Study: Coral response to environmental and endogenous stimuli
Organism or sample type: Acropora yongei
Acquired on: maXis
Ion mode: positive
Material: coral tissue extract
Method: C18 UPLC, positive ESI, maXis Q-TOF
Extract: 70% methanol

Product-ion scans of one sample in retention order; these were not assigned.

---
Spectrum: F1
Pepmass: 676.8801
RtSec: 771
peak_mz: [132.987, 158.970, 198.976, 200.953, 216.920, 218.127, 226.953, 242.929, 243.945, 265.962, 266.954, 268.946, 270.975, 270.993, 277.073, 318.120, 332.942, 336.928, 344.859, 349.167, 357.148, 381.240, 392.351, 404.917, 409.143, 430.913, 540.887, 582.862]
height: [82, 98, 84, 999, 71, 74, 216, 82, 109, 82, 79, 90, 142, 104, 72, 88, 76, 427, 71, 96, 110, 84, 74, 158, 84, 71, 85, 77]

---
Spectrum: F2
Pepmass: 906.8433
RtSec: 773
peak_mz: [158.965, 226.951, 227.959, 294.938, 295.944, 324.178, 351.833, 352.907, 362.931, 378.925, 379.926, 430.914, 431.915, 432.918, 438.205, 486.216, 498.906, 501.893, 507.137, 566.900, 602.192, 634.882, 636.904, 658.786, 761.829, 770.865, 770.914, 904.681]
height: [300, 968, 113, 310, 133, 125, 118, 164, 894, 172, 166, 999, 228, 110, 151, 131, 453, 133, 131, 225, 161, 166, 123, 118, 113, 149, 128, 113]

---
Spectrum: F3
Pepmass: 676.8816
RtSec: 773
peak_mz: [158.968, 174.937, 197.985, 200.948, 201.950, 226.955, 266.959, 268.938, 269.943, 310.133, 331.196, 336.264, 336.930, 337.002, 388.939, 393.295, 394.295, 397.261, 404.916, 405.903, 406.986, 414.221, 472.901, 540.890, 583.878, 634.044, 651.848, 651.888]
height: [153, 130, 127, 318, 133, 338, 179, 133, 147, 139, 153, 141, 999, 165, 170, 139, 139, 176, 494, 159, 139, 150, 384, 205, 320, 211, 141, 136]

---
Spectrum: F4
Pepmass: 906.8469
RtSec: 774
peak_mz: [158.967, 200.953, 226.954, 226.987, 294.939, 310.912, 362.931, 364.926, 376.907, 420.875, 427.165, 430.913, 432.924, 435.091, 451.905, 472.908, 498.905, 500.894, 524.617, 563.813, 566.501, 566.888, 568.890, 634.883, 702.856, 771.546, 838.086, 906.845]
height: [172, 129, 769, 139, 463, 149, 336, 121, 119, 159, 149, 999, 131, 126, 124, 139, 387, 126, 116, 149, 129, 435, 137, 167, 129, 147, 137, 137]

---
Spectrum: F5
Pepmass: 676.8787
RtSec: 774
peak_mz: [129.985, 132.991, 135.009, 158.964, 200.954, 226.953, 227.170, 227.963, 232.908, 243.945, 265.968, 266.969, 268.938, 268.976, 270.971, 270.994, 317.931, 336.929, 352.891, 362.931, 364.929, 367.897, 394.873, 404.930, 421.267, 455.190, 540.882, 615.861]
height: [125, 133, 170, 346, 999, 397, 150, 182, 145, 150, 227, 125, 125, 119, 125, 139, 165, 636, 116, 119, 116, 128, 156, 275, 133, 139, 179, 165]

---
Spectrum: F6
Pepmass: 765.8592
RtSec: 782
peak_mz: [158.961, 216.917, 226.950, 228.951, 264.734, 270.978, 326.904, 336.929, 352.892, 354.902, 362.928, 363.005, 363.946, 420.875, 425.218, 430.913, 447.895, 489.895, 490.880, 556.880, 566.863, 626.814, 626.850, 705.434, 719.866, 754.781, 762.818, 763.456]
height: [241, 121, 999, 108, 142, 106, 125, 162, 127, 412, 179, 123, 127, 121, 125, 277, 216, 146, 231, 123, 125, 112, 191, 108, 142, 117, 125, 112]

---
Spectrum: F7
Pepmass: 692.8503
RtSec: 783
peak_mz: [158.965, 163.944, 181.081, 200.946, 215.008, 216.923, 218.914, 226.953, 227.953, 228.949, 282.947, 284.915, 285.005, 294.945, 308.928, 309.870, 336.927, 352.896, 354.887, 362.941, 381.311, 405.257, 422.876, 474.960, 540.886, 626.324, 683.782, 690.480]
height: [291, 104, 112, 158, 114, 410, 112, 999, 133, 110, 100, 154, 133, 123, 112, 98, 254, 221, 102, 131, 137, 108, 177, 119, 112, 117, 119, 112]

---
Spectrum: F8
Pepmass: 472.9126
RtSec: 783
peak_mz: [123.039, 132.992, 135.003, 158.970, 164.937, 174.014, 200.955, 202.153, 208.062, 226.956, 238.112, 269.037, 270.977, 301.146, 321.160, 350.032, 357.146, 406.356, 429.227, 429.272, 434.251, 453.258, 470.291, 471.317, 471.358]
height: [346, 295, 528, 628, 258, 276, 999, 145, 157, 377, 195, 264, 295, 232, 157, 346, 151, 245, 377, 207, 339, 163, 358, 226, 276]

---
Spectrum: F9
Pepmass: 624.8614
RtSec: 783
peak_mz: [150.123, 158.961, 195.063, 200.953, 215.952, 216.923, 217.106, 218.924, 226.953, 265.955, 268.943, 270.983, 285.916, 352.900, 353.919, 362.917, 366.889, 372.898, 410.874, 418.053, 418.989, 420.886, 422.893, 434.903, 440.904, 472.908, 488.868, 617.812]
height: [182, 308, 235, 185, 192, 576, 152, 152, 999, 146, 142, 175, 169, 453, 152, 357, 152, 172, 185, 142, 165, 542, 162, 172, 149, 192, 175, 182]

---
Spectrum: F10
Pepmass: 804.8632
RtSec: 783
peak_mz: [158.960, 158.982, 200.953, 226.953, 227.950, 270.980, 294.944, 312.155, 336.932, 342.864, 362.930, 363.937, 379.088, 394.889, 398.845, 398.928, 430.917, 436.851, 463.888, 467.125, 515.895, 530.867, 566.893, 598.855, 620.377, 693.862, 771.709, 771.853]
height: [274, 147, 147, 999, 130, 192, 307, 156, 380, 144, 351, 180, 141, 268, 153, 150, 239, 153, 139, 136, 133, 133, 283, 144, 153, 147, 144, 250]

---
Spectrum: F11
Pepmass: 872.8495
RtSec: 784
peak_mz: [206.886, 226.952, 243.945, 294.936, 294.956, 362.928, 406.954, 430.904, 472.898, 498.895, 530.853, 540.875, 566.898, 598.838, 600.841, 608.915, 666.849, 669.169, 697.821, 702.848, 719.857, 734.778, 734.825, 735.865, 770.856, 771.825, 835.769, 838.852]
height: [159, 999, 165, 133, 179, 261, 150, 150, 116, 139, 258, 145, 142, 159, 119, 125, 133, 139, 133, 236, 119, 136, 128, 204, 159, 145, 119, 179]

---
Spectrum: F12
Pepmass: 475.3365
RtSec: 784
peak_mz: [112.044, 132.998, 135.015, 158.982, 190.928, 200.970, 201.974, 203.082, 205.072, 234.920, 242.964, 249.133, 271.012, 305.197, 310.968, 321.897, 339.195, 363.310, 419.321, 425.223, 430.381, 468.571, 470.382, 472.335, 472.383, 473.318, 473.391, 473.456]
height: [301, 514, 475, 999, 533, 951, 427, 310, 553, 436, 495, 368, 388, 407, 397, 427, 563, 330, 465, 349, 495, 301, 388, 397, 533, 524, 339, 553]

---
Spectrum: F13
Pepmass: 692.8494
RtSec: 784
peak_mz: [90.983, 158.976, 200.972, 216.944, 217.948, 218.939, 219.154, 226.973, 227.975, 270.995, 284.941, 285.957, 294.973, 337.967, 352.932, 353.943, 354.928, 404.955, 406.995, 408.985, 420.923, 422.914, 430.959, 434.922, 525.918, 574.943, 608.954, 660.875]
height: [121, 173, 234, 559, 112, 115, 112, 999, 213, 108, 146, 141, 213, 130, 377, 126, 184, 146, 108, 121, 119, 128, 123, 130, 150, 119, 119, 130]

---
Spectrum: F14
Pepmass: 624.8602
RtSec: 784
peak_mz: [132.979, 149.032, 158.980, 200.973, 216.945, 217.963, 218.943, 226.974, 239.946, 244.089, 265.980, 268.984, 291.190, 294.971, 311.322, 336.963, 340.371, 352.938, 353.098, 354.937, 373.059, 416.920, 420.929, 482.879, 491.250, 502.416, 599.987, 621.565]
height: [117, 142, 526, 426, 423, 117, 289, 999, 127, 162, 184, 147, 107, 140, 97, 145, 120, 202, 132, 105, 117, 117, 115, 102, 112, 127, 125, 120]

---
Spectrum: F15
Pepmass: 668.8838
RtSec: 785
peak_mz: [158.978, 200.974, 226.975, 227.974, 250.224, 294.966, 336.961, 342.907, 362.961, 393.924, 394.904, 394.933, 396.924, 430.950, 431.958, 462.916, 498.147, 498.965, 515.355, 565.898, 566.934, 570.930, 572.893, 634.936, 635.019, 638.907, 662.877, 666.649]
height: [160, 212, 999, 124, 126, 235, 129, 108, 379, 108, 122, 225, 122, 417, 108, 129, 115, 354, 133, 115, 108, 160, 165, 122, 110, 144, 117, 144]

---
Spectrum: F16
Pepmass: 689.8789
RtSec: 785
peak_mz: [158.980, 200.968, 216.942, 226.974, 227.980, 294.965, 296.289, 317.243, 336.960, 352.936, 362.959, 420.925, 420.974, 430.955, 467.908, 472.952, 475.004, 489.985, 515.915, 540.924, 554.901, 557.939, 570.918, 576.041, 578.092, 604.902, 608.934, 619.585]
height: [355, 303, 476, 999, 160, 344, 179, 209, 201, 743, 573, 848, 151, 427, 149, 231, 154, 149, 149, 154, 151, 168, 149, 165, 160, 162, 231, 215]

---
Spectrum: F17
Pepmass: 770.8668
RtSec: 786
peak_mz: [159.007, 184.124, 227.015, 228.018, 295.022, 299.001, 300.224, 312.004, 337.026, 363.026, 364.024, 365.032, 431.034, 451.211, 499.044, 521.990, 567.054, 601.028, 603.529, 625.042, 629.024, 636.028, 651.613]
height: [126, 36, 999, 77, 133, 32, 34, 31, 36, 422, 78, 36, 395, 35, 102, 31, 68, 33, 31, 37, 32, 31, 34]

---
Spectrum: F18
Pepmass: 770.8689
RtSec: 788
peak_mz: [159.036, 184.158, 227.056, 228.063, 295.076, 353.054, 363.093, 363.157, 364.097, 365.105, 391.066, 420.314, 431.111, 432.120, 443.043, 499.136, 501.127, 567.141, 635.160]
height: [161, 50, 999, 88, 139, 38, 718, 33, 67, 55, 32, 31, 345, 80, 30, 85, 36, 86, 53]

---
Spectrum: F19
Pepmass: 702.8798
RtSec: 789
peak_mz: [90.997, 159.009, 227.014, 228.016, 229.018, 295.018, 306.991, 337.016, 363.029, 364.018, 431.032, 432.035, 503.024, 567.047]
height: [32, 178, 999, 86, 47, 171, 34, 38, 264, 37, 196, 45, 42, 32]

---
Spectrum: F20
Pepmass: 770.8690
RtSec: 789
peak_mz: [91.001, 159.009, 174.979, 184.123, 185.127, 227.015, 228.014, 229.019, 230.012, 288.751, 295.021, 359.991, 363.027, 363.104, 364.030, 365.031, 405.043, 416.979, 431.029, 433.046, 498.970, 499.032, 567.047, 635.053, 651.063, 651.129, 703.048, 767.722]
height: [38, 148, 50, 58, 49, 999, 60, 38, 41, 45, 222, 43, 613, 49, 89, 71, 42, 41, 400, 74, 40, 97, 43, 70, 40, 52, 61, 59]

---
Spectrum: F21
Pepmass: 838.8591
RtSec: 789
peak_mz: [159.007, 162.148, 174.982, 201.010, 227.014, 295.023, 306.979, 337.155, 363.027, 364.031, 365.030, 431.034, 432.034, 433.028, 442.974, 482.375, 499.043, 500.032, 501.048, 515.050, 531.358, 567.050, 568.043, 635.037, 682.256, 703.043, 709.010, 719.044]
height: [272, 84, 65, 62, 916, 181, 118, 62, 776, 138, 83, 999, 185, 83, 64, 71, 354, 104, 71, 72, 86, 172, 81, 104, 77, 65, 74, 90]

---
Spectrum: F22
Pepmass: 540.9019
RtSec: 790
peak_mz: [91.935, 158.962, 172.097, 174.953, 200.951, 201.952, 203.766, 226.953, 235.148, 242.937, 262.902, 268.958, 270.870, 287.891, 292.920, 307.146, 310.921, 311.194, 336.178, 336.924, 374.028, 378.898, 378.930, 416.844, 438.174, 452.867, 475.314, 508.197]
height: [72, 186, 61, 128, 999, 60, 59, 186, 57, 207, 60, 52, 90, 53, 63, 78, 59, 57, 52, 150, 50, 68, 89, 52, 51, 64, 89, 64]

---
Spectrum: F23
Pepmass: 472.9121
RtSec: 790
peak_mz: [116.134, 132.964, 139.078, 146.986, 158.963, 174.951, 200.954, 206.980, 226.965, 236.906, 237.911, 242.942, 262.915, 291.804, 304.906, 308.913, 310.919, 318.792, 334.870, 362.816, 378.915, 402.868, 410.864, 413.240, 435.267, 455.310, 471.262, 471.322]
height: [121, 180, 146, 96, 448, 324, 999, 93, 218, 140, 109, 184, 115, 149, 162, 162, 118, 112, 152, 121, 156, 109, 146, 128, 143, 128, 140, 128]

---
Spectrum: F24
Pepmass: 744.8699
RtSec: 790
peak_mz: [158.964, 193.114, 200.951, 201.963, 216.923, 226.952, 242.923, 268.934, 336.928, 337.208, 337.929, 362.920, 372.912, 378.911, 404.719, 404.917, 406.904, 424.889, 430.916, 444.886, 472.912, 489.899, 506.839, 514.876, 540.892, 566.890, 582.884, 584.866]
height: [118, 153, 763, 147, 147, 501, 121, 153, 999, 168, 130, 165, 121, 200, 168, 386, 133, 141, 121, 139, 121, 124, 162, 121, 150, 136, 133, 183]

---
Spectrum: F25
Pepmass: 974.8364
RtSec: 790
peak_mz: [158.964, 226.951, 227.958, 294.933, 356.934, 362.928, 404.928, 420.882, 427.187, 430.917, 442.888, 446.865, 484.951, 498.895, 540.874, 566.889, 567.901, 568.825, 568.888, 634.832, 634.892, 660.838, 692.823, 702.862, 711.687, 829.834, 838.853, 970.741]
height: [282, 540, 125, 119, 113, 241, 107, 134, 119, 999, 154, 134, 116, 305, 142, 328, 139, 142, 232, 110, 224, 134, 139, 212, 122, 136, 131, 119]

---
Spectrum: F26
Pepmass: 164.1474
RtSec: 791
peak_mz: [93.070, 95.072, 104.926, 106.063, 117.053, 120.080, 122.100, 130.063, 132.078, 134.097, 135.103, 136.104, 137.113, 148.110, 149.121]
height: [203, 93, 85, 160, 142, 259, 182, 107, 123, 892, 999, 192, 179, 182, 283]

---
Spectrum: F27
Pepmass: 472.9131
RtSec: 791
peak_mz: [140.067, 142.958, 156.069, 158.961, 200.953, 201.949, 203.905, 204.955, 213.074, 217.046, 226.901, 226.946, 242.923, 262.920, 268.260, 268.961, 278.888, 284.909, 292.913, 293.901, 324.147, 334.894, 335.864, 342.874, 354.839, 425.424, 457.362, 471.269]
height: [152, 191, 289, 140, 999, 152, 176, 203, 211, 222, 172, 195, 203, 191, 160, 156, 152, 250, 308, 207, 156, 211, 133, 183, 148, 156, 144, 156]

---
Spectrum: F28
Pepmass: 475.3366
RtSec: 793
peak_mz: [100.077, 174.952, 200.952, 201.954, 204.955, 214.914, 226.949, 227.057, 230.984, 242.928, 251.126, 262.915, 272.885, 272.951, 273.915, 282.211, 282.900, 305.184, 309.899, 340.846, 344.848, 362.857, 371.801, 377.282, 455.143, 464.339, 471.904, 473.215]
height: [340, 442, 999, 405, 347, 405, 500, 224, 304, 203, 434, 210, 304, 355, 398, 311, 217, 246, 282, 412, 261, 282, 333, 304, 290, 268, 203, 275]

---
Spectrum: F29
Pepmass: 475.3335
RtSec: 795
peak_mz: [146.964, 158.961, 168.929, 206.928, 222.968, 222.994, 240.895, 243.052, 261.874, 278.852, 278.905, 282.898, 292.872, 301.911, 329.255, 336.879, 348.821, 358.880, 360.881, 372.339, 375.094, 376.815, 405.135, 407.277, 413.858, 429.831, 464.863, 473.317]
height: [819, 999, 625, 763, 625, 500, 569, 472, 722, 513, 583, 763, 583, 791, 513, 472, 486, 846, 639, 722, 569, 639, 486, 527, 555, 652, 500, 500]

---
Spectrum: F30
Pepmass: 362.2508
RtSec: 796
peak_mz: [122.977, 166.915, 178.074, 181.906, 186.922, 188.913, 190.954, 203.056, 204.889, 206.908, 206.933, 222.902, 224.942, 230.060, 231.060, 240.052, 256.886, 258.871, 274.930, 276.940, 283.041, 305.205, 305.891, 320.900, 325.097, 332.890, 341.905]
height: [328, 469, 875, 875, 593, 906, 921, 781, 469, 344, 562, 578, 859, 422, 734, 593, 953, 625, 999, 796, 999, 796, 734, 687, 406, 515, 609]

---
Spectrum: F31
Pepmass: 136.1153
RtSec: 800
peak_mz: [91.050, 106.064, 119.076, 120.076, 120.949, 120.966, 121.089, 122.094, 132.080, 134.095, 136.113]
height: [96, 300, 57, 118, 102, 37, 999, 320, 133, 311, 257]

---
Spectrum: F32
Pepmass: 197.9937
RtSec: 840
peak_mz: [106.991, 111.966, 116.933, 119.963, 120.952, 122.951, 138.951, 139.946, 140.961, 140.983, 142.060, 150.954, 153.951, 156.963, 157.960, 158.969, 159.208, 160.996, 161.046, 168.965, 174.972, 175.975, 176.986, 178.880, 179.917, 192.980]
height: [163, 141, 186, 141, 287, 312, 999, 124, 577, 104, 127, 135, 135, 506, 127, 408, 113, 121, 158, 177, 470, 104, 459, 45, 144, 270]
